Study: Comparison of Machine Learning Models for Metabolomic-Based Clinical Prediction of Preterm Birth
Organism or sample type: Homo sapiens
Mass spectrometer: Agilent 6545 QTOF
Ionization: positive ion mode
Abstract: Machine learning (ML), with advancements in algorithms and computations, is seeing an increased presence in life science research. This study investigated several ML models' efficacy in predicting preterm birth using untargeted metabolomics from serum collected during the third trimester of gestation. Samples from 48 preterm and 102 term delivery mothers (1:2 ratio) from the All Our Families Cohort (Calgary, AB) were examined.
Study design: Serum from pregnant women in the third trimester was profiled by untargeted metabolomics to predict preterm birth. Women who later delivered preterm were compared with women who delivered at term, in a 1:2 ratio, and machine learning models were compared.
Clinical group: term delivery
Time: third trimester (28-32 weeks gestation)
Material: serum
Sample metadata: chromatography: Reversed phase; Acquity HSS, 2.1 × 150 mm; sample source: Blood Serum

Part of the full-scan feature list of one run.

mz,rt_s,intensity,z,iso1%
414.199,246,4.8e2,-,-
658.367,246,4.8e2,-,-
243.120,246,2.5e3,1,13
308.688,246,8.1e2,-,-
753.448,246,5.2e2,-,-
519.316,246,4.9e2,-,-
275.080,246,1.3e3,-,-
191.128,246,5.4e2,-,-
259.115,247,2.5e3,1,12
361.183,247,9.4e2,-,-
113.023,247,4.6e2,-,-
700.387,247,3.0e3,-,-
594.325,247,2.5e3,1,31
289.125,247,1.5e3,-,-
839.450,247,1.1e3,1,35
612.335,247,8.4e2,1,34
316.686,247,6.6e2,-,-
254.174,247,4.6e2,-,-
441.246,247,1.7e3,-,-
654.347,247,1.7e3,1,35
255.084,247,1.6e3,-,-
211.144,247,7.9e2,-,-
632.363,247,7.7e2,1,41
289.152,248,8.7e2,-,-
398.204,248,7.8e2,-,-
116.107,248,6.9e2,-,-
444.245,248,5.7e2,-,-
442.242,248,4.6e2,-,-
202.084,249,1.7e3,-,-
186.068,249,1.4e3,-,-
601.319,249,1.0e3,-,-
141.091,249,9.9e2,-,-
277.175,249,9.7e2,-,-
126.091,249,7.7e2,-,-
335.658,249,7.0e2,-,-
472.241,249,6.2e2,-,-
188.066,249,6.0e2,-,-
148.073,249,4.6e2,-,-
254.138,249,5.8e2,-,-
203.139,249,3.3e3,-,-
163.073,249,2.9e3,-,-
201.110,249,1.1e3,-,-
264.123,249,4.9e2,-,-
241.104,250,2.8e3,1,11
189.050,250,6.2e2,-,-
499.252,250,4.8e2,-,-
202.596,250,6.9e2,-,-
240.123,250,4.8e2,-,-
185.079,250,3.1e3,-,-
245.185,250,2.7e3,-,-
753.449,250,1.9e3,1,37
221.128,250,1.0e3,-,-
271.115,250,9.6e2,-,-
263.138,250,5.6e2,-,-
322.211,250,4.9e2,-,-
213.073,251,2.3e3,-,-
287.100,251,1.6e3,-,-
265.119,251,1.3e3,-,-
509.272,251,9.2e2,-,-
200.164,251,8.8e2,-,-
112.533,251,4.9e2,-,-
305.148,251,4.9e2,-,-
195.063,251,5.0e2,-,-
202.047,251,1.5e3,-,-
224.029,251,1.1e3,-,-
155.013,251,5.1e2,-,-
811.455,252,3.1e3,-,-
180.065,252,3.0e3,1,11
275.138,252,6.0e2,-,-
769.435,252,5.8e2,-,-
160.133,252,8.1e2,-,-
539.270,252,7.8e2,2,58
742.398,252,5.0e2,-,-
333.150,252,2.0e3,1,15
345.179,252,9.8e2,-,-
197.115,252,9.0e2,-,-
291.168,253,1.4e3,-,-
213.012,253,7.4e2,-,-
117.091,253,5.2e2,-,-
778.445,253,6.9e2,-,-
227.150,253,6.2e2,-,-
193.143,253,2.2e3,-,-
407.187,253,9.9e2,-,-
498.275,253,5.3e2,-,-
812.458,254,1.3e3,-,-
294.085,254,7.0e2,-,-
136.562,254,6.1e2,-,-
163.083,254,5.7e2,-,-
345.196,254,5.2e2,-,-
148.562,254,4.7e2,-,-
610.320,254,1.0e3,1,37
123.081,254,9.4e2,-,-
400.186,254,4.8e2,-,-
670.377,254,2.0e3,1,35
287.146,254,1.1e3,-,-
513.303,254,7.8e2,-,-
116.550,254,6.7e2,-,-
659.360,254,6.2e2,-,-
288.180,254,5.8e2,-,-
603.790,255,2.1e3,2,71
222.149,255,5.8e2,-,-
116.106,255,5.7e2,-,-
797.439,255,4.8e2,-,-
538.300,255,4.7e2,-,-
364.724,255,5.9e2,-,-
510.758,255,1.3e3,2,66
278.099,255,1.1e3,-,-
727.436,255,8.7e2,1,46
380.253,255,4.5e2,-,-
229.104,256,2.5e3,-,-
635.351,256,1.7e3,1,49
253.140,256,5.0e2,-,-
345.082,256,4.7e2,-,-
751.428,256,2.7e3,1,22
705.393,256,1.9e3,-,-
497.272,256,1.9e3,-,-
361.152,256,1.3e3,-,-
364.222,256,1.1e3,-,-
714.402,256,6.8e2,-,-
207.063,256,6.3e2,-,-
632.301,256,5.1e2,-,-
675.816,256,4.8e2,-,-
765.417,256,1.4e3,-,-
723.403,256,7.7e2,1,46
889.513,256,5.3e2,-,-
258.170,256,5.0e2,-,-
392.200,256,4.5e2,-,-
303.156,257,1.5e3,-,-
950.518,257,7.4e2,1,49
391.191,257,4.9e2,-,-
258.131,257,4.8e2,-,-
179.155,257,8.4e2,-,-
555.313,257,7.5e2,1,41
162.128,257,6.1e2,-,-
300.141,257,4.8e2,-,-
186.149,258,3.0e3,1,14
314.217,258,2.2e3,-,-
208.095,258,1.5e3,-,-
245.135,258,1.3e3,-,-
297.190,258,8.7e2,-,-
177.052,258,7.9e2,-,-
372.220,258,7.3e2,-,-
706.395,258,9.0e2,-,-
668.362,258,8.2e2,-,-
825.469,258,6.3e2,-,-
187.096,258,6.1e2,-,-
169.086,258,5.7e2,-,-
766.418,258,5.0e2,-,-
267.178,258,4.7e2,-,-
737.419,258,3.0e3,1,33
191.068,258,1.8e3,-,-
273.130,258,5.3e2,-,-
513.267,258,5.0e2,-,-
552.314,259,1.6e3,-,-
194.115,259,1.4e3,-,-
254.174,259,6.9e2,-,-
782.448,259,7.4e2,-,-
574.357,259,7.1e2,-,-
432.279,259,1.6e3,-,-
267.120,259,1.4e3,-,-
923.526,259,1.2e3,-,-
712.387,259,9.3e2,1,45
447.734,259,4.5e2,-,-
275.137,260,1.0e3,-,-
170.096,260,5.3e2,-,-
456.247,260,1.4e3,1,28
91.504,260,6.3e2,-,-
430.747,260,6.3e2,-,-
781.445,260,2.2e3,-,-
125.071,260,1.2e3,-,-
165.102,260,1.1e3,-,-
224.126,260,7.8e2,-,-
214.106,260,6.1e2,-,-
198.046,260,5.5e2,-,-
251.125,261,2.0e3,-,-
196.050,261,2.0e3,-,-
386.204,261,1.4e3,-,-
263.088,261,5.5e2,-,-
450.743,261,4.8e2,2,67
400.220,261,1.4e3,-,-
733.330,261,8.0e2,2,87
879.501,262,2.4e3,1,23
862.496,262,2.5e3,1,23
247.141,262,1.0e3,-,-
242.111,262,4.5e2,-,-
139.075,262,2.5e3,-,-
114.091,262,1.5e3,-,-
876.491,262,8.5e2,-,-
583.310,262,7.3e2,-,-
441.739,262,7.2e2,-,-
303.141,263,3.2e3,1,13
419.756,263,1.3e3,2,55
816.460,263,1.1e3,-,-
243.120,263,6.3e2,-,-
89.008,263,4.5e2,-,-
248.126,263,1.4e3,-,-
333.151,263,7.8e2,-,-
166.122,263,3.3e3,1,13
764.437,263,2.3e3,1,33
303.166,263,8.9e2,-,-
620.340,263,8.5e2,-,-
438.740,263,6.2e2,-,-
834.471,263,5.5e2,-,-
877.486,263,4.9e2,-,-
161.058,264,8.1e2,-,-
451.214,264,8.0e2,-,-
823.455,264,7.4e2,1,49
235.070,264,8.7e2,-,-
721.389,264,8.2e2,-,-
427.754,264,7.1e2,-,-
377.177,265,1.1e3,-,-
252.066,265,1.4e3,-,-
506.277,265,8.6e2,1,33
361.183,266,2.1e3,1,25
231.090,266,8.4e2,-,-
69.070,266,8.3e2,-,-
230.084,266,7.6e2,-,-
109.101,266,7.3e2,-,-
300.180,266,6.0e2,-,-
330.227,266,5.8e2,-,-
380.253,266,5.8e2,-,-
183.101,266,5.1e2,-,-
267.170,266,4.6e2,-,-
225.073,266,1.5e3,-,-
169.120,266,1.1e3,-,-
663.382,266,9.5e2,-,-
223.094,266,2.7e3,1,10
404.751,266,4.7e2,-,-
746.419,267,1.5e3,-,-
771.362,267,4.9e2,-,-
358.220,267,4.9e2,-,-
263.115,267,1.8e3,3,36
394.167,267,1.2e3,2,39
471.223,267,7.2e2,-,-
779.432,267,6.6e2,1,51
486.281,267,1.1e3,2,52
666.381,267,8.1e2,-,-
506.779,267,5.6e2,-,-
193.084,268,2.0e3,-,-
253.104,268,1.8e3,-,-
475.291,268,1.5e3,2,47
253.154,268,5.2e2,-,-
343.216,268,5.0e2,-,-
583.824,268,4.9e2,-,-
649.368,268,4.9e2,1,57
504.278,268,4.7e2,-,-
892.512,268,1.7e3,1,46
476.303,268,1.3e3,-,-
497.773,268,8.1e2,-,-
285.130,268,2.6e3,1,14
257.099,268,1.3e3,-,-
511.287,268,1.2e3,1,46
747.420,268,7.9e2,-,-
832.459,268,5.9e2,-,-
209.115,268,5.3e2,-,-
528.289,268,5.0e2,-,-
257.980,268,4.4e2,-,-
258.131,269,1.3e3,-,-
255.120,269,1.1e3,-,-
987.561,269,7.7e2,-,-
505.271,269,6.7e2,2,56
433.279,269,5.4e2,-,-
936.536,269,5.2e2,1,54
412.220,269,4.5e2,-,-
848.487,269,2.0e3,-,-
254.174,269,9.4e2,-,-
565.189,269,5.2e2,-,-
483.789,269,4.9e2,-,-
267.120,269,1.4e3,-,-
494.275,269,7.7e2,2,50
331.171,269,6.8e2,-,-
407.224,270,2.8e3,1,18
341.216,270,1.3e3,-,-
286.201,270,8.0e2,-,-
126.091,270,7.7e2,-,-
101.060,270,7.0e2,-,-
749.417,270,1.1e3,-,-
849.489,270,9.3e2,1,34
240.180,270,7.1e2,-,-
179.068,270,5.6e2,-,-
241.104,270,2.9e3,1,11
254.136,270,2.6e3,1,13
344.194,270,1.1e3,-,-
214.143,270,5.6e2,-,-
258.242,271,9.8e2,-,-
175.077,271,9.3e2,-,-
232.154,271,8.8e2,-,-
185.128,271,8.0e2,-,-
927.528,271,7.1e2,-,-
120.081,271,1.5e3,-,-
530.824,271,1.3e3,2,67
552.806,271,1.3e3,1,34
542.316,271,6.7e2,-,-
301.152,271,4.5e2,-,-
156.081,271,2.6e3,-,-
561.811,271,9.7e2,2,83
731.408,271,8.0e2,-,-
774.450,271,6.6e2,-,-
694.379,271,6.3e2,-,-
890.501,271,5.7e2,-,-
549.807,271,5.5e2,-,-
986.572,272,1.4e3,-,-
793.446,272,4.6e2,-,-
319.163,272,4.5e2,-,-
928.530,272,4.5e2,-,-
553.308,272,1.1e3,-,-
172.096,272,1.6e3,-,-
934.523,272,4.7e2,1,63
192.099,273,2.4e3,-,-
608.340,273,2.0e3,2,53
541.815,273,8.8e2,1,40
857.487,273,8.5e2,1,78
166.086,273,6.0e2,-,-
495.240,273,5.5e2,-,-
558.802,273,4.7e2,-,-
609.343,273,7.2e2,-,-
460.285,273,4.8e2,-,-
538.821,274,6.9e2,2,73
639.859,274,4.4e2,-,-
229.106,274,1.1e3,-,-
269.099,274,1.1e3,-,-
170.118,274,9.2e2,-,-
163.550,274,5.5e2,-,-
248.126,274,2.2e3,1,16
294.691,274,1.1e3,-,-
253.141,274,5.7e2,-,-
597.850,274,5.6e2,-,-
313.664,275,9.4e2,-,-
560.805,275,6.8e2,-,-
960.556,275,6.5e2,-,-
777.448,275,5.8e2,-,-
421.203,275,5.6e2,-,-
550.309,275,5.2e2,-,-
213.073,275,4.7e2,-,-
249.109,275,4.6e2,-,-
295.115,275,4.6e2,-,-
567.329,275,1.5e3,-,-
224.128,275,1.2e3,-,-
985.570,275,2.4e3,-,-
358.209,275,1.8e3,-,-
617.345,275,1.3e3,-,-
586.358,275,1.2e3,2,63
217.143,275,1.1e3,-,-
295.193,275,6.4e2,-,-
196.096,276,1.1e3,-,-
377.179,276,5.0e2,-,-
323.122,276,7.6e2,-,-
930.547,276,2.7e3,-,-
212.071,276,1.0e3,-,-
520.331,276,6.7e2,-,-
123.081,276,5.8e2,-,-
347.167,277,2.4e3,1,16
225.110,277,1.4e3,-,-
959.555,277,1.1e3,-,-
605.342,277,6.1e2,1,59
476.268,277,6.0e2,2,58
199.131,277,2.2e3,-,-
617.846,277,6.8e2,2,52
842.476,277,6.5e2,-,-
251.174,277,5.4e2,-,-
237.159,277,4.8e2,-,-
402.235,277,2.3e3,1,19
481.277,277,1.1e3,-,-
694.892,277,5.4e2,-,-
413.227,277,5.1e2,-,-
227.088,278,8.8e2,-,-
117.549,278,7.5e2,-,-
616.341,278,7.3e2,-,-
652.883,278,7.2e2,-,-
664.377,278,1.3e3,2,51
193.083,278,1.2e3,-,-
128.107,278,5.6e2,-,-
309.130,278,4.7e2,-,-
239.089,278,2.0e3,-,-
211.143,278,1.2e3,-,-
225.073,278,9.9e2,-,-
931.545,278,7.4e2,1,40
191.068,278,4.9e2,-,-
318.170,278,4.5e2,-,-
451.250,279,1.2e3,-,-
968.555,279,6.9e2,1,79
672.375,279,6.6e2,-,-
527.316,279,5.2e2,-,-
805.449,279,5.8e2,-,-
532.302,279,4.8e2,-,-
663.874,279,1.3e3,-,-
469.278,279,1.0e3,1,37
673.381,279,9.3e2,2,42
221.078,279,6.6e2,-,-
234.123,280,9.3e2,-,-
288.180,280,7.0e2,-,-
139.075,280,6.1e2,-,-
129.090,280,5.5e2,-,-
205.084,280,4.6e2,-,-
641.892,280,8.0e2,2,91
697.424,280,7.3e2,-,-
212.099,280,5.7e2,-,-
559.814,280,4.8e2,-,-
708.917,280,4.8e2,-,-
385.242,280,9.7e2,-,-
